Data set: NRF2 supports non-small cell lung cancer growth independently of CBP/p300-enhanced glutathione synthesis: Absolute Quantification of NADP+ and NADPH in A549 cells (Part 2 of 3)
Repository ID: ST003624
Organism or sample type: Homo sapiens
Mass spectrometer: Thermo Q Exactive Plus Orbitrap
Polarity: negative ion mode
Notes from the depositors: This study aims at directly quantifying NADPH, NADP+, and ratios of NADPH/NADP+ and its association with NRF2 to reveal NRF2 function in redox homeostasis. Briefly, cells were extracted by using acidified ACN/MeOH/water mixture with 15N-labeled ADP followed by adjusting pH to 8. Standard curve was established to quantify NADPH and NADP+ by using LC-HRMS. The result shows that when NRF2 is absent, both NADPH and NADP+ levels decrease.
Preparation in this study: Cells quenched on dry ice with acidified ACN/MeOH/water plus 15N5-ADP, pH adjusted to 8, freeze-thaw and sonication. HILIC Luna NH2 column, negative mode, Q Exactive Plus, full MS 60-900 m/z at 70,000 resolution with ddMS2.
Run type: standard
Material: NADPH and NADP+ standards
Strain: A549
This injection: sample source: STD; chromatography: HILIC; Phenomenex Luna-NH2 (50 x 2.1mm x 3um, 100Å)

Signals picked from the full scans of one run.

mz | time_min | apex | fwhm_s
352.930 | 0.62 | 3.7e4 | 3
157.087 | 0.62 | 3.2e4 | 5
269.013 | 0.62 | 2.9e4 | 2
546.020 | 0.62 | 2.8e4 | 5
155.947 | 0.62 | 7.4e5 | 4
281.249 | 0.62 | 7.1e5 | 3
269.249 | 0.62 | 6.1e5 | 2
124.002 | 0.62 | 2.9e5 | 11
134.048 | 0.62 | 1.2e5 | 3
316.213 | 0.62 | 9.1e4 | 2
469.029 | 0.62 | 6.9e4 | 5
261.186 | 0.62 | 4.5e4 | 8
371.244 | 0.62 | 3.9e4 | 2
336.898 | 0.62 | 3.4e4 | 3
137.025 | 0.62 | 3.3e4 | 11
141.022 | 0.63 | 3.3e5 | 16
119.017 | 0.63 | 6.8e4 | 3
399.037 | 0.63 | 6.5e4 | 2
433.297 | 0.63 | 6.2e4 | 12
404.150 | 0.63 | 5.6e4 | 5
574.994 | 0.63 | 5.1e4 | 8
468.287 | 0.63 | 4.5e4 | 3
138.934 | 0.63 | 4.4e4 | 14
397.108 | 0.63 | 3.8e4 | 8
492.963 | 0.63 | 3.5e4 | 3
211.065 | 0.63 | 3.2e4 | 2
96.978 | 0.63 | 3.0e4 | 7
173.082 | 0.63 | 3.0e4 | 2
337.236 | 0.63 | 1.3e6 | 2
297.153 | 0.63 | 6.2e5 | 3
73.030 | 0.63 | 6.1e5 | 8
315.254 | 0.63 | 3.5e5 | 2
413.222 | 0.63 | 3.0e5 | 2
301.239 | 0.63 | 2.4e5 | 2
351.221 | 0.63 | 1.8e5 | 2
63.810 | 0.63 | 1.3e5 | 2
279.233 | 0.63 | 1.1e5 | 3
419.239 | 0.63 | 8.8e4 | 2
323.221 | 0.63 | 8.2e4 | 3
495.226 | 0.63 | 7.6e4 | 2
